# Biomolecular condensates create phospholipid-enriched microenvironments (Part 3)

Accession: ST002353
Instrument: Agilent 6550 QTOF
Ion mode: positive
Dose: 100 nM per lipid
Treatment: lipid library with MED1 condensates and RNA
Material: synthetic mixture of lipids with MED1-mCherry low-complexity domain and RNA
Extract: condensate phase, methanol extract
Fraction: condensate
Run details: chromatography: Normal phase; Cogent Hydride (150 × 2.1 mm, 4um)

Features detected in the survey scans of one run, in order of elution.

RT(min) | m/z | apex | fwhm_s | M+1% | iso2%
12.73 | 370.243 | 4.1e4 | 172 | - | -
12.73 | 252.240 | 1.1e4 | 87 | - | -
12.75 | 203.105 | 2.2e4 | 320 | - | -
12.76 | 263.236 | 1.3e4 | 110 | - | -
12.80 | 157.108 | 2.0e4 | 12 | - | -
12.81 | 746.465 | 1.4e4 | 14 | 74 | -
12.86 | 171.125 | 3.1e4 | 12 | - | -
12.95 | 278.192 | 1.8e4 | 138 | - | -
12.95 | 233.114 | 1.0e4 | 20 | - | -
13.26 | 138.091 | 1.4e4 | 100 | - | -
13.26 | 236.096 | 1.2e4 | 37 | - | -
13.34 | 330.099 | 1.7e4 | 156 | - | -
13.59 | 309.206 | 1.2e4 | 5 | - | -
13.96 | 371.075 | 3.8e4 | 278 | - | -
14.04 | 263.236 | 1.2e4 | 25 | - | -
14.10 | 449.147 | 3.5e4 | 26 | - | -
14.12 | 279.160 | 1.6e4 | 58 | - | -
14.12 | 922.010 | 1.1e4 | 15 | - | -
14.14 | 279.206 | 1.2e4 | 19 | - | -
14.15 | 112.087 | 5.1e4 | 21 | - | -
14.15 | 466.311 | 4.3e4 | 25 | 26 | -
14.15 | 453.304 | 2.3e4 | 24 | - | -
14.15 | 58.064 | 2.3e4 | 21 | - | -
14.15 | 143.082 | 1.4e4 | 30 | - | -
14.17 | 365.255 | 4.4e4 | 25 | - | -
14.17 | 555.318 | 1.4e4 | 18 | - | -
14.17 | 98.071 | 1.2e4 | 13 | - | -
14.19 | 425.276 | 1.2e4 | 14 | - | -
14.19 | 463.292 | 8.9e3 | 10 | - | -
14.20 | 449.277 | 2.1e4 | 21 | - | -
14.20 | 481.302 | 1.6e4 | 17 | - | -
14.20 | 494.336 | 9.3e3 | 7 | - | -
14.22 | 450.308 | 4.6e4 | 21 | - | -
14.22 | 83.060 | 1.7e4 | 16 | - | -
14.22 | 252.240 | 1.3e4 | 18 | - | -
14.22 | 331.049 | 1.1e4 | 18 | - | -
14.24 | 42.032 | 3.5e4 | 23 | - | -
14.24 | 366.259 | 1.1e4 | 10 | - | -
14.27 | 138.091 | 1.2e4 | 23 | - | -
14.30 | 420.332 | 1.1e4 | 18 | - | -
